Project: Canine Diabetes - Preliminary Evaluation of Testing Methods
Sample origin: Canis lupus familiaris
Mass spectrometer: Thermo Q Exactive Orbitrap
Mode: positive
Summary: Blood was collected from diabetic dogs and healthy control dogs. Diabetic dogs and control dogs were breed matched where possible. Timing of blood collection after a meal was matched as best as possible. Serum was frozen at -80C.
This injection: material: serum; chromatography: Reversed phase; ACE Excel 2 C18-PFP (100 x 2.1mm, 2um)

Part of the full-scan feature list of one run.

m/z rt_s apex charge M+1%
132.998 321 9.9e4 - -
159.029 323 8.4e4 - -
153.956 324 1.1e5 - -
203.139 324 7.6e4 - -
129.055 324 7.4e4 - -
163.940 324 8.9e4 - -
107.033 325 7.5e4 - -
156.042 326 1.8e5 - -
192.159 326 8.3e4 - -
129.054 328 7.9e4 - -
93.015 330 1.0e5 - -
258.108 330 1.2e5 - -
112.050 330 1.1e5 - -
142.962 332 9.3e4 - -
126.027 332 9.3e4 - -
128.019 333 4.8e5 1 13
223.988 336 1.3e5 1 16
151.030 337 8.5e4 - -
222.079 338 5.4e5 1 9
130.050 338 2.1e5 1 7
244.061 338 1.0e5 - -
142.961 338 9.3e4 - -
160.035 339 1.1e5 - -
130.016 340 7.6e4 - -
152.070 341 4.9e5 1 7
136.061 341 7.8e5 1 5
270.119 341 8.0e4 - -
195.968 345 1.1e5 - -
129.044 345 1.9e5 - -
117.536 345 1.3e5 - -
199.107 345 1.1e5 - -
176.013 345 1.0e5 - -
142.962 345 9.0e4 - -
150.014 346 6.3e5 - -
120.039 346 1.4e5 - -
167.977 346 1.1e5 - -
90.503 347 7.5e4 - -
122.019 348 5.5e5 - -
88.521 348 1.0e5 - -
169.047 349 9.4e4 - -
148.018 350 1.8e5 - -
104.523 351 8.5e4 - -
222.079 351 8.9e5 1 8
130.050 351 2.2e5 - -
151.030 351 1.3e5 - -
160.035 351 1.3e5 2 14
244.061 351 1.3e5 - -
247.128 353 2.3e5 1 10
130.008 354 3.0e5 - -
85.089 354 1.4e5 - -
120.128 354 1.3e5 - -
227.188 354 1.3e5 2 25
157.170 355 8.3e5 1 8
431.387 355 7.6e5 1 27
140.143 355 3.4e5 1 12
128.641 355 2.3e5 - -
256.274 355 1.7e5 1 14
183.988 355 1.6e5 - -
141.649 355 1.0e5 - -
177.957 355 9.6e4 - -
205.216 355 9.1e4 2 43
142.962 355 8.9e4 - -
89.507 356 1.4e5 - -
139.531 356 1.1e5 - -
203.053 356 1.0e5 - -
134.045 356 9.7e4 - -
147.076 356 9.3e4 - -
171.113 357 1.3e5 - -
251.136 357 7.6e4 - -
146.150 358 4.4e5 3 35
129.044 358 4.3e5 - -
180.989 358 1.9e5 - -
120.039 358 1.2e5 - -
102.013 358 8.3e4 - -
203.022 358 9.0e4 - -
90.055 360 3.5e5 - -
257.113 360 1.5e5 - -
189.123 360 1.0e5 - -
211.002 360 8.3e4 - -
158.003 361 6.1e5 - -
149.071 361 1.6e5 - -
165.066 361 1.3e5 - -
148.063 361 8.4e4 - -
193.097 361 7.8e4 - -
119.001 362 1.4e5 - -
215.139 365 1.5e5 - -
174.534 367 5.2e5 - -
163.026 367 3.9e5 - -
140.082 367 3.2e5 - -
328.124 367 2.9e5 - -
138.043 367 2.7e5 - -
332.248 367 2.3e5 2 37
408.148 367 2.2e5 - -
101.528 367 2.0e5 - -
133.049 367 1.8e5 - -
353.039 367 1.7e5 - -
307.043 367 1.7e5 - -
314.145 367 1.6e5 - -
195.047 367 1.3e5 - -
154.021 367 1.2e5 - -
